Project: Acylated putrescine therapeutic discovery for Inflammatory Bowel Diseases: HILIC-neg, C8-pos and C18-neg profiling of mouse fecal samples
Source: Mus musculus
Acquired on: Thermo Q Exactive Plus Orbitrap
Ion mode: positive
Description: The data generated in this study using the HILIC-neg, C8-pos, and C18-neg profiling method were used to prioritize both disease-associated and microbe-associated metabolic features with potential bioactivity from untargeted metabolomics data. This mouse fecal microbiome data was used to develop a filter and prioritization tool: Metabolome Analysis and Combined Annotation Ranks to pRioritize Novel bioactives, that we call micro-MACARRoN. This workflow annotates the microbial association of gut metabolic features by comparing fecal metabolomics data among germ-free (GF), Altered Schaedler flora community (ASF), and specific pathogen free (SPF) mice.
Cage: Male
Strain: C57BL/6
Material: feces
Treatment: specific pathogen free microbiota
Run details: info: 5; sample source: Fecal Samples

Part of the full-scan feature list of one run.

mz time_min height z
563.522 8.21 6.2e5 1
672.992 8.21 3.8e5 -
603.700 8.22 1.2e6 -
603.449 8.22 8.4e5 2
572.551 8.22 7.4e5 1
453.349 8.22 4.1e5 1
490.425 8.22 3.6e5 -
718.537 8.22 3.0e5 -
1099.621 8.22 2.7e5 -
434.425 8.22 2.6e5 -
585.504 8.22 2.5e5 -
536.165 8.22 1.2e6 1
876.636 8.22 2.5e5 3
673.494 8.23 4.5e5 -
851.760 8.23 1.3e6 1
429.409 8.23 1.2e6 1
829.778 8.23 9.5e5 1
446.435 8.23 7.4e5 1
584.501 8.23 5.6e5 -
799.590 8.23 5.1e5 -
544.509 8.23 4.4e5 1
752.727 8.23 3.6e5 1
736.551 8.23 2.9e5 -
798.922 8.24 1.3e6 1
662.237 8.24 7.5e5 2
1071.791 8.24 4.3e5 2
651.732 8.24 4.0e5 -
594.533 8.24 3.4e5 -
636.516 8.24 2.9e5 1
877.305 8.24 2.8e5 -
1093.805 8.24 2.5e5 -
661.986 8.24 5.7e5 -
484.435 8.25 2.2e5 1
725.555 8.25 1.2e6 1
651.230 8.25 8.7e5 -
544.913 8.25 8.4e5 1
604.202 8.25 5.1e5 -
862.295 8.25 4.8e5 1
726.505 8.25 3.7e5 1
614.535 8.25 3.4e5 1
604.453 8.25 2.7e5 -
592.443 8.25 8.2e5 2
784.915 8.25 5.6e5 -
592.694 8.26 1.0e6 2
545.164 8.26 9.5e5 2
651.481 8.26 6.9e5 -
662.487 8.26 5.9e5 -
785.250 8.26 2.5e5 -
769.237 8.27 1.1e6 -
630.508 8.27 5.7e5 1
847.286 8.27 4.5e5 3
862.630 8.27 3.8e5 -
783.912 8.27 1.0e6 3
582.545 8.27 8.1e5 1
639.973 8.27 7.5e5 -
650.979 8.27 6.1e5 -
604.527 8.27 4.3e5 1
861.961 8.27 4.0e5 1
475.307 8.27 2.6e5 -
710.017 8.27 2.4e5 -
744.553 8.27 2.3e5 1
635.464 8.28 3.3e5 -
526.519 8.28 3.0e5 1
749.531 8.28 2.2e5 -
698.509 8.28 2.2e5 2
709.766 8.28 2.5e5 -
769.906 8.29 1.1e6 -
640.224 8.29 1.0e6 2
640.474 8.29 7.0e5 -
833.279 8.29 5.8e5 -
724.569 8.29 5.3e5 -
934.645 8.29 4.7e5 1
810.548 8.29 4.5e5 1
702.587 8.29 4.4e5 -
569.381 8.29 4.4e5 1
407.319 8.29 2.7e5 -
755.899 8.29 2.3e5 -
770.240 8.29 5.5e5 -
939.600 8.29 5.2e5 1
629.719 8.29 4.0e5 -
582.189 8.29 3.6e5 -
451.412 8.30 7.6e5 -
446.456 8.30 3.8e5 -
832.610 8.30 5.1e5 3
429.430 8.30 2.5e5 1
581.938 8.31 8.4e5 -
687.503 8.31 2.7e5 1
581.687 8.31 9.3e5 -
536.503 8.31 3.9e5 1
629.217 8.32 1.1e6 -
698.760 8.32 3.0e5 -
452.415 8.32 2.3e5 -
754.561 8.32 1.2e6 3
688.005 8.32 3.9e5 -
695.506 8.32 3.2e5 -
628.966 8.33 8.0e5 2
687.754 8.33 4.3e5 2
833.614 8.33 3.4e5 -
755.230 8.33 1.1e6 -
635.442 8.33 2.2e5 1
550.416 8.33 9.7e5 -
551.423 8.33 8.8e5 -
570.681 8.33 8.3e5 -
570.430 8.33 7.6e5 2
755.565 8.33 5.7e5 -
582.439 8.33 5.6e5 -
549.408 8.33 2.6e5 -
617.960 8.34 8.1e5 2
804.551 8.34 3.4e5 1
770.574 8.34 2.3e5 -
817.935 8.34 6.2e5 3
285.242 8.34 2.5e5 -
660.577 8.35 3.8e5 1
676.496 8.35 3.5e5 2
571.182 8.35 3.3e5 -
896.318 8.35 2.5e5 -
618.211 8.36 1.1e6 2
559.423 8.36 9.5e5 2
740.889 8.36 9.5e5 -
732.553 8.36 9.1e5 1
803.929 8.36 8.0e5 -
803.260 8.36 7.9e5 -
818.604 8.36 6.8e5 1
818.938 8.36 4.1e5 -
881.309 8.36 2.6e5 3
618.963 8.37 2.2e5 -
804.596 8.37 2.1e5 -
676.747 8.37 5.6e5 2
559.674 8.37 1.2e6 2
607.204 8.37 1.2e6 2
665.741 8.37 7.3e5 2
556.472 8.37 4.4e5 1
665.991 8.38 5.9e5 -
564.535 8.38 3.7e5 1
741.224 8.38 3.5e5 -
600.556 8.38 5.7e5 1
568.493 8.38 5.2e5 1
576.475 8.38 4.9e5 1
586.518 8.38 4.4e5 1
804.263 8.38 4.1e5 -
867.302 8.38 3.4e5 -
781.572 8.38 2.7e5 -
773.583 8.38 2.6e5 -
1098.013 8.38 2.3e5 1
607.957 8.38 2.2e5 -
713.020 8.38 2.1e5 -
713.447 8.38 2.1e5 3
803.594 8.39 1.1e6 -
788.584 8.39 8.9e5 -
622.538 8.39 5.5e5 1
866.633 8.39 3.5e5 -
648.577 8.39 3.3e5 1
655.486 8.39 2.3e5 -
855.616 8.40 2.2e5 -
606.953 8.40 9.0e5 2
654.734 8.40 8.8e5 2
596.448 8.40 8.0e5 -
789.587 8.40 5.0e5 -
700.488 8.40 3.7e5 1
702.265 8.40 3.5e5 -
654.985 8.41 7.5e5 -
789.922 8.41 2.2e5 -
552.431 8.41 4.5e5 -
801.548 8.42 1.1e6 1
584.501 8.42 9.7e5 1
493.421 8.42 6.6e5 1
866.968 8.42 4.6e5 -
796.593 8.42 4.4e5 1
495.308 8.42 2.8e5 -
702.014 8.42 2.4e5 -
788.919 8.42 1.2e6 3
606.543 8.42 6.4e5 1
654.483 8.42 6.0e5 -
727.571 8.42 5.8e5 1
584.561 8.42 5.6e5 1
279.231 8.42 5.0e5 1
488.467 8.42 3.7e5 1
583.451 8.42 3.5e5 -
553.438 8.42 2.9e5 -
713.521 8.42 2.9e5 -
766.580 8.42 2.8e5 1
915.666 8.42 2.3e5 -
471.440 8.42 2.2e5 -
596.198 8.43 1.1e6 2
643.477 8.43 7.2e5 1
691.007 8.43 3.7e5 1
632.972 8.43 8.3e5 -
595.947 8.43 8.0e5 -
585.442 8.43 7.0e5 -
837.951 8.43 5.9e5 -
851.958 8.43 4.7e5 3
713.271 8.43 2.9e5 -
773.909 8.44 1.1e6 3
643.728 8.44 1.1e6 2
643.978 8.44 7.4e5 -
691.508 8.44 3.6e5 -
585.191 8.45 9.5e5 -
680.753 8.45 2.9e5 -
518.456 8.45 2.7e5 -
633.474 8.45 2.5e5 -
569.928 8.45 2.3e5 -
376.297 8.45 2.2e5 -
632.721 8.45 1.1e6 2
584.940 8.45 7.3e5 1
511.354 8.45 6.9e5 1
837.282 8.45 6.1e5 3
691.258 8.45 4.8e5 2
962.817 8.45 3.8e5 1
810.733 8.45 3.2e5 1
720.555 8.45 2.7e5 1
728.032 8.45 2.5e5 -
572.503 8.45 2.1e5 1
546.488 8.46 2.7e5 1
573.934 8.46 1.0e6 2
632.470 8.46 8.7e5 -
574.686 8.46 5.0e5 -
585.693 8.46 3.8e5 -
838.285 8.46 3.6e5 -
823.610 8.46 2.9e5 -
549.448 8.47 3.4e5 1
739.532 8.47 3.6e5 -
822.941 8.48 9.5e5 -
806.569 8.48 5.6e5 1
622.467 8.48 2.1e5 -
574.185 8.48 1.3e6 -
680.251 8.48 6.2e5 -
680.506 8.48 4.9e5 -
668.994 8.49 5.2e5 1
824.564 8.49 4.1e5 1
621.715 8.49 9.9e5 2
512.503 8.49 8.0e5 1
760.237 8.49 8.0e5 -
621.464 8.49 7.8e5 2
808.602 8.49 7.0e5 -
822.607 8.49 5.7e5 -
750.585 8.49 3.3e5 1
611.407 8.49 2.7e5 1
574.937 8.49 2.3e5 -
472.436 8.49 9.9e5 1
823.276 8.49 6.5e5 -
680.000 8.49 4.0e5 -
395.367 8.49 3.4e5 1
515.412 8.50 3.8e5 1
900.991 8.50 2.3e5 3
532.439 8.50 1.2e6 1
610.708 8.50 9.9e5 -
537.394 8.50 7.9e5 1
686.593 8.50 6.7e5 1
463.451 8.50 5.0e5 -
495.477 8.50 3.9e5 -
546.455 8.50 3.1e5 1
780.550 8.51 1.1e6 1
610.959 8.51 7.1e5 -
503.443 8.51 3.4e5 -
481.461 8.51 2.4e5 1
669.245 8.51 6.5e5 1
669.495 8.52 5.5e5 -
885.980 8.52 2.4e5 3
658.238 8.52 7.6e5 -
696.649 8.52 3.3e5 1
658.990 8.52 2.2e5 -
716.522 8.53 1.1e6 1
807.931 8.53 7.0e5 3
808.935 8.53 3.9e5 -
666.639 8.53 2.8e5 1
793.256 8.53 7.2e5 -
669.746 8.53 3.4e5 -
871.305 8.53 3.0e5 -
610.457 8.53 7.5e5 -
658.489 8.53 6.8e5 -
706.019 8.53 3.1e5 -
611.210 8.54 4.3e5 -
512.482 8.54 2.7e5 1
804.550 8.54 2.5e5 1
658.740 8.54 4.4e5 -
599.952 8.55 7.5e5 -
657.987 8.55 5.5e5 -
517.438 8.55 2.8e5 1
783.572 8.55 1.3e6 -
694.510 8.55 3.1e5 -
717.025 8.55 2.3e5 -
599.702 8.56 9.5e5 -
560.501 8.56 4.7e5 1
871.640 8.56 4.6e5 3
586.517 8.56 1.1e6 1
564.536 8.56 9.2e5 1
568.566 8.56 7.2e5 1
728.618 8.56 6.0e5 1
586.438 8.56 4.5e5 1
733.573 8.56 3.0e5 -
705.519 8.56 2.6e5 1
716.774 8.56 2.6e5 -
538.519 8.57 9.9e5 1
647.232 8.57 9.0e5 1
646.981 8.57 5.7e5 1
705.768 8.57 4.1e5 -
674.593 8.57 3.9e5 -
681.554 8.57 2.4e5 -
793.925 8.57 7.1e5 -
794.259 8.57 3.8e5 -
546.524 8.57 2.8e5 -
793.591 8.57 1.1e6 1
653.453 8.57 7.5e5 1
856.629 8.57 3.9e5 3
299.258 8.57 2.2e5 -
646.540 8.58 7.2e5 1
766.558 8.58 3.3e5 1
577.519 8.58 2.9e5 -
779.918 8.58 2.6e5 -
596.541 8.58 2.3e5 1
599.450 8.58 7.0e5 -
601.495 8.58 4.1e5 1
647.733 8.58 3.7e5 -
587.465 8.58 2.2e5 -
636.225 8.59 1.0e6 2
704.567 8.59 7.8e5 1
684.257 8.59 2.9e5 -
695.263 8.59 2.3e5 -
588.695 8.59 1.2e6 2
600.203 8.59 3.2e5 -
584.561 8.59 3.0e5 1
635.974 8.60 7.1e5 2
841.954 8.60 4.1e5 3
606.543 8.60 2.8e5 -
588.445 8.60 9.9e5 2
647.482 8.60 6.9e5 -
683.755 8.60 5.4e5 -
537.535 8.60 4.5e5 1
694.762 8.60 4.2e5 -
777.548 8.60 3.5e5 1
746.569 8.60 2.6e5 1
857.633 8.60 2.5e5 -
683.504 8.61 3.7e5 1
695.013 8.61 3.3e5 2
532.472 8.61 2.9e5 -
624.968 8.61 6.2e5 2
625.720 8.62 3.5e5 -
684.006 8.62 4.1e5 -
582.546 8.62 2.8e5 1
625.219 8.63 8.6e5 -
672.749 8.63 5.6e5 -
827.279 8.63 4.8e5 3
692.522 8.64 2.3e5 -
890.652 8.64 2.1e5 1
604.528 8.64 3.3e5 1
827.948 8.65 4.8e5 -
673.000 8.65 4.7e5 -
812.604 8.65 4.6e5 1
594.452 8.65 2.5e5 -
558.509 8.65 6.1e5 1
613.961 8.65 6.0e5 -
890.987 8.65 2.9e5 -
828.282 8.65 2.7e5 -
563.465 8.66 9.8e5 1
409.383 8.66 6.5e5 -
661.993 8.66 6.1e5 -
717.563 8.66 5.2e5 -
661.492 8.66 4.6e5 -
561.487 8.66 3.8e5 1
614.714 8.66 3.4e5 -
673.251 8.66 3.3e5 -
279.232 8.66 2.4e5 -
720.279 8.66 2.4e5 -
891.322 8.66 2.2e5 -
672.498 8.66 4.7e5 -
876.312 8.66 4.2e5 1
625.423 8.66 3.0e5 1
614.463 8.66 6.1e5 -
806.567 8.66 5.0e5 1
662.244 8.66 3.6e5 -
754.634 8.66 3.5e5 1
614.212 8.67 8.1e5 -
578.514 8.67 4.6e5 1
449.154 8.67 3.3e5 -
594.582 8.67 3.3e5 1
808.584 8.67 3.1e5 -
876.646 8.67 3.1e5 -
718.568 8.67 2.9e5 1
812.938 8.67 7.8e5 3
650.987 8.67 5.7e5 -
662.593 8.67 2.3e5 1
875.977 8.68 2.9e5 -
756.551 8.68 2.4e5 1
720.530 8.69 2.4e5 -
661.742 8.69 6.9e5 1
709.272 8.69 3.2e5 2
790.640 8.70 1.2e6 1
603.707 8.70 4.4e5 -
651.237 8.70 3.8e5 -
861.302 8.70 3.0e5 3
812.624 8.70 1.3e6 1
603.206 8.70 1.2e6 -
602.955 8.70 9.8e5 2
797.928 8.70 8.9e5 3
588.533 8.70 5.8e5 1
650.485 8.70 5.1e5 1
626.572 8.70 2.4e5 1
650.736 8.71 7.2e5 -
566.551 8.71 4.9e5 1
698.266 8.71 4.0e5 2
